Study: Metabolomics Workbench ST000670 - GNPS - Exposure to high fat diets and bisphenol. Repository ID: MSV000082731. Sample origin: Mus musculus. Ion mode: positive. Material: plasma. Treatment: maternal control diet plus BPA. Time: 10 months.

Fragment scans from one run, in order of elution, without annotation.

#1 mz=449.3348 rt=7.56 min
59.0623 = 999; 149.0226 = 867; 167.0340 = 125; 191.0682 = 79; 279.1555 = 143; 391.2826 = 836; 391.3382 = 68; 436.3398 = 232; 436.3619 = 24; 449.3339 = 380

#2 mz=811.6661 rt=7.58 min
146.9812 = 26; 184.0733 = 783; 185.0766 = 47; 606.5499 = 36; 628.5331 = 108; 751.5203 = 22; 752.5277 = 142; 757.5090 = 20; 788.6202 = 58; 793.6626 = 24; 799.6699 = 214; 800.6611 = 999; 809.0068 = 26; 811.6616 = 966

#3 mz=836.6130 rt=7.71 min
146.9803 = 8; 184.0731 = 60; 631.5688 = 9; 638.5818 = 70; 653.5452 = 45; 760.5727 = 7; 762.5762 = 102; 763.6013 = 17; 777.5399 = 65; 784.5819 = 37; 813.6160 = 40; 813.6786 = 60; 814.6271 = 10; 821.6469 = 328; 833.9337 = 8; 836.6139 = 999

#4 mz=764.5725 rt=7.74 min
102.1279 = 68; 184.0725 = 87; 185.0743 = 29; 579.5280 = 55; 641.5103 = 999; 663.4567 = 23; 685.4328 = 438

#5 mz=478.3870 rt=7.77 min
88.0779 = 34; 88.1121 = 999; 149.0239 = 136; 173.0540 = 35; 177.0482 = 36; 195.0176 = 52; 195.0614 = 45; 219.0581 = 232; 219.0820 = 40; 237.0653 = 58; 237.1066 = 25; 279.0945 = 270; 279.1488 = 40; 279.1791 = 27; 478.3885 = 144

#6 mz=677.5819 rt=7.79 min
59.0625 = 205; 311.2949 = 36; 380.2827 = 35; 384.1193 = 20; 439.2034 = 76; 440.2031 = 120; 495.2622 = 206; 496.2686 = 340; 551.3276 = 52; 552.3266 = 328; 558.1618 = 71; 579.5220 = 90; 580.3423 = 25; 607.3884 = 72; 608.3898 = 361; 616.1729 = 21; 617.1772 = 348; 618.1856 = 21; 657.4807 = 172; 664.3130 = 27; 664.4547 = 999; 664.5494 = 83; 664.5827 = 631; 664.6419 = 33; 677.5814 = 430

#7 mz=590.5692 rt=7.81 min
59.0632 = 60; 133.0857 = 30; 133.0943 = 180; 149.0205 = 127; 195.1227 = 864; 308.2979 = 91; 590.5717 = 999

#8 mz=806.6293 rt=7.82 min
184.0721 = 119; 385.2738 = 156; 413.2636 = 28; 414.2720 = 29; 420.3239 = 57; 663.5645 = 50; 665.5853 = 999; 748.6226 = 59; 761.5447 = 41; 787.6024 = 160; 787.6663 = 513; 804.5868 = 516; 804.6328 = 123

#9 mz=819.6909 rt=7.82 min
184.0726 = 41; 626.5835 = 197; 665.5847 = 90; 750.5112 = 30; 750.5766 = 346; 760.6125 = 22; 761.5880 = 29; 787.6597 = 25; 806.5981 = 136; 809.5859 = 135; 809.6479 = 999; 819.6877 = 365

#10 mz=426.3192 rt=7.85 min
59.0499 = 77; 101.0566 = 142; 162.9410 = 193; 180.9534 = 135; 184.0714 = 164; 190.9615 = 42; 198.9660 = 128; 198.9840 = 284; 216.9741 = 148; 216.9800 = 223; 217.1495 = 45; 258.0528 = 291; 264.2705 = 999; 345.2191 = 168; 391.1556 = 239; 409.2657 = 183; 409.2820 = 347; 426.3158 = 666

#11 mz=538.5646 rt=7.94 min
59.0618 = 313; 449.3180 = 133; 449.3418 = 372; 503.4796 = 56; 503.4954 = 28; 503.5208 = 56; 521.2849 = 86; 521.5305 = 325; 538.5612 = 999

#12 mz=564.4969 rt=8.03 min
69.0697 = 20; 143.0156 = 247; 193.1185 = 51; 249.1824 = 77; 251.0451 = 58; 267.1861 = 40; 295.2003 = 63; 329.2131 = 385; 361.1813 = 105; 413.2640 = 823; 413.2905 = 75; 463.4151 = 79; 475.2993 = 160; 490.7705 = 109; 515.4105 = 999; 515.4337 = 28; 519.4617 = 56; 532.3384 = 85; 532.3522 = 28; 532.3799 = 170; 532.4371 = 127; 532.5403 = 85; 547.4628 = 144; 547.4852 = 373; 564.5029 = 131

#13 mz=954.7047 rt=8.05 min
652.5982 = 199; 776.5880 = 291; 824.6579 = 43; 835.6643 = 999; 954.7066 = 124

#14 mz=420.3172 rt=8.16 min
86.1058 = 25; 149.0248 = 351; 150.0308 = 146; 167.0347 = 34; 171.0338 = 58; 171.1364 = 70; 177.0445 = 53; 195.0164 = 56; 219.0560 = 472; 237.0680 = 123; 258.9631 = 64; 279.0914 = 999; 313.0036 = 165; 385.3397 = 261; 420.3218 = 27

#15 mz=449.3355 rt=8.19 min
58.8942 = 44; 59.0623 = 999; 449.3412 = 210

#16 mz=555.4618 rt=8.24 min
149.0593 = 75; 150.0623 = 46; 167.0692 = 28; 298.3487 = 28; 419.3518 = 53; 420.3567 = 139; 421.3593 = 239; 476.4152 = 78; 477.4193 = 380; 533.4785 = 61; 550.5105 = 276; 550.6250 = 999; 555.4653 = 537

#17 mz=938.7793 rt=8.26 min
149.0229 = 34; 184.0730 = 67; 391.2827 = 238; 419.3474 = 32; 475.4127 = 66; 531.4743 = 21; 548.5025 = 120; 662.6038 = 130; 669.5365 = 109; 850.6666 = 999; 938.7715 = 62

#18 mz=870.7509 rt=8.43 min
654.6138 = 164; 696.6301 = 22; 778.6060 = 293; 794.6857 = 45; 837.6777 = 999; 870.7441 = 512

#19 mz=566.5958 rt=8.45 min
59.0633 = 128; 147.0436 = 230; 147.0552 = 33; 165.0534 = 253; 165.0672 = 35; 203.1061 = 122; 221.1185 = 205; 221.1353 = 82; 235.1787 = 28; 259.1684 = 542; 260.2121 = 40; 277.1773 = 71; 473.3940 = 191; 478.3889 = 101; 508.5442 = 571; 508.5708 = 28; 529.4569 = 999; 529.5012 = 56; 566.5914 = 146

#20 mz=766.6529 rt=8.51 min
467.3726 = 151; 493.3869 = 237; 577.5187 = 116; 630.6140 = 42; 670.6112 = 658; 706.5267 = 43; 706.6281 = 87; 706.6820 = 999; 766.6583 = 320

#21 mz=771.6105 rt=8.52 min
184.0721 = 11; 195.0970 = 9; 282.2820 = 5; 283.2827 = 7; 467.3745 = 91; 489.3588 = 12; 493.3889 = 109; 515.3696 = 16; 551.5178 = 5; 577.5175 = 85; 579.5482 = 5; 599.5082 = 6; 605.5369 = 12; 630.6249 = 15; 667.5251 = 7; 670.6049 = 103; 670.6346 = 7; 706.6395 = 22; 706.6812 = 139; 708.5854 = 6; 766.5330 = 46; 766.5797 = 43; 766.6039 = 20; 766.6520 = 227; 766.7173 = 5; 771.6092 = 999

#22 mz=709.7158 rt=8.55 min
88.1122 = 249; 264.2715 = 62; 369.3451 = 37; 381.2946 = 65; 383.1432 = 62; 439.2082 = 77; 495.2614 = 275; 551.3254 = 349; 575.5018 = 86; 604.6031 = 162; 607.3900 = 320; 608.4030 = 73; 616.1813 = 142; 617.1732 = 56; 622.6100 = 45; 630.6189 = 330; 636.6337 = 84; 644.6054 = 89; 645.5223 = 32; 645.6052 = 91; 654.6395 = 379; 662.6558 = 57; 663.4542 = 950; 663.4818 = 33; 664.4553 = 154; 668.3429 = 33; 674.5654 = 41; 676.6221 = 999; 680.3790 = 33; 680.4732 = 110; 680.5003 = 62; 680.5773 = 103; 680.5940 = 61; 680.6595 = 923; 692.4814 = 75; 709.7132 = 540

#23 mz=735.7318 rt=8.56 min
88.1126 = 375; 184.0725 = 174; 185.0755 = 44; 264.2683 = 71; 282.2771 = 30; 551.3314 = 34; 604.5980 = 155; 607.3871 = 75; 607.4070 = 39; 608.3907 = 31; 612.6038 = 54; 617.1863 = 52; 622.6113 = 63; 630.6184 = 443; 645.5428 = 32; 648.6284 = 117; 650.1343 = 69; 654.6263 = 56; 663.4564 = 276; 664.4507 = 108; 676.6213 = 245; 680.4825 = 41; 680.5857 = 82; 680.6558 = 147; 682.0883 = 33; 692.4854 = 41; 709.3832 = 132; 709.4068 = 58; 709.4732 = 70; 709.5076 = 82; 709.5430 = 42; 709.5649 = 47; 709.5989 = 45; 709.6371 = 92; 709.7162 = 512; 735.7317 = 999

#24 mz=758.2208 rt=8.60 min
149.0449 = 11; 167.0546 = 13; 184.0728 = 97; 225.0420 = 14; 239.0942 = 27; 281.0505 = 20; 285.0091 = 6; 295.1013 = 8; 299.0613 = 148; 313.1112 = 6; 341.0158 = 7; 344.9769 = 11; 355.0697 = 43; 359.0278 = 64; 415.0346 = 47; 429.0885 = 80; 433.0479 = 6; 503.1069 = 111; 579.5339 = 196; 671.5573 = 30; 671.6076 = 31; 694.5391 = 35; 694.6335 = 6; 758.2210 = 999

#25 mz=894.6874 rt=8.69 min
184.0730 = 128; 629.5452 = 124; 809.5753 = 9; 891.8038 = 6; 894.6943 = 999

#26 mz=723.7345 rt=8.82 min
88.1129 = 27; 369.3495 = 111; 370.3537 = 139; 454.2178 = 28; 579.3668 = 25; 579.5324 = 999; 580.3595 = 57; 656.5775 = 41; 663.4467 = 49; 694.5345 = 134; 694.5949 = 27; 694.6680 = 68; 706.5006 = 666; 723.7312 = 106

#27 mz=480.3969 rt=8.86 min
88.1126 = 899; 89.1160 = 334; 90.1185 = 25; 223.0623 = 27; 445.3678 = 80; 463.3700 = 21; 480.3948 = 999

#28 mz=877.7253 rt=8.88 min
597.4836 = 35; 612.5964 = 114; 647.5579 = 999; 877.7250 = 724

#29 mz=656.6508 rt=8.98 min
252.2683 = 38; 264.2674 = 480; 282.2792 = 59; 439.3769 = 47; 602.6190 = 36; 614.6217 = 119; 632.6309 = 999; 650.4647 = 22; 650.6428 = 161; 656.6481 = 816

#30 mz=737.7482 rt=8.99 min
88.1127 = 261; 264.2679 = 46; 439.3803 = 23; 450.2954 = 10; 579.5305 = 29; 594.3765 = 13; 614.6185 = 29; 632.6346 = 238; 650.6400 = 93; 656.4551 = 22; 656.5817 = 12; 656.6487 = 514; 702.5759 = 19; 720.5184 = 217; 720.6007 = 36; 735.3914 = 11; 737.7485 = 999

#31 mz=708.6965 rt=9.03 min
59.0625 = 151; 59.0785 = 26; 165.0885 = 29; 175.1539 = 25; 252.2704 = 37; 264.2693 = 239; 282.2843 = 58; 333.2351 = 47; 359.2507 = 26; 367.3387 = 42; 368.3389 = 69; 369.3440 = 67; 383.3278 = 36; 386.3492 = 88; 387.3578 = 57; 407.3188 = 25; 409.3307 = 69; 411.3482 = 245; 435.3403 = 103; 495.2645 = 124; 529.4679 = 64; 551.3289 = 181; 575.4976 = 114; 602.6244 = 67; 607.3904 = 164; 614.6237 = 108; 632.4797 = 57; 632.5668 = 811; 632.6308 = 999; 633.1763 = 29; 663.4552 = 431; 672.7412 = 38; 690.6860 = 38; 691.4745 = 37; 691.7247 = 79; 708.6984 = 941

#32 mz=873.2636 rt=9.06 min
59.0620 = 59; 184.0730 = 347; 185.0751 = 25; 413.2659 = 999; 591.3975 = 21; 647.4556 = 239; 786.5960 = 433; 803.4026 = 60; 803.5472 = 310; 803.6663 = 246; 856.6932 = 28; 873.2647 = 638

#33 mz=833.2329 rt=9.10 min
184.0722 = 25; 355.0708 = 53; 356.0701 = 39; 648.6602 = 57; 650.5220 = 24; 657.5771 = 147; 666.6057 = 999; 833.2399 = 353

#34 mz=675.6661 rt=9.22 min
360.3525 = 714; 640.6285 = 999; 658.6385 = 30; 675.6658 = 220

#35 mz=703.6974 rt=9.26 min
360.3513 = 109; 640.6277 = 793; 703.6973 = 999

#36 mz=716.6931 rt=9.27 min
59.0626 = 383; 360.3520 = 29; 640.6292 = 358; 703.6951 = 999; 716.6921 = 786

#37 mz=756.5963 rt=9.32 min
337.2409 = 24; 355.2514 = 127; 369.3527 = 46; 373.2628 = 91; 397.2971 = 17; 415.3049 = 20; 581.5381 = 17; 683.6260 = 20; 696.5901 = 777; 714.6005 = 20; 756.6054 = 999

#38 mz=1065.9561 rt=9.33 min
149.0230 = 143; 167.0340 = 44; 261.1486 = 22; 279.1599 = 71; 355.2511 = 51; 360.3508 = 54; 373.2613 = 34; 391.2845 = 999; 392.2893 = 20; 640.6292 = 702; 658.6398 = 25; 675.6647 = 228; 696.5861 = 157; 756.6081 = 343; 1065.9424 = 187

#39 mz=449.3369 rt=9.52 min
59.0625 = 999; 449.3399 = 907

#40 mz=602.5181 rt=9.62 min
88.1139 = 330; 143.0149 = 204; 161.0271 = 20; 191.1826 = 59; 212.1173 = 31; 301.2311 = 37; 329.2102 = 318; 329.2239 = 77; 383.3301 = 999; 413.2966 = 43; 414.8776 = 65; 513.7896 = 96; 515.3491 = 300; 515.4158 = 891; 532.3502 = 98; 532.3753 = 49; 532.4238 = 183; 532.4504 = 244
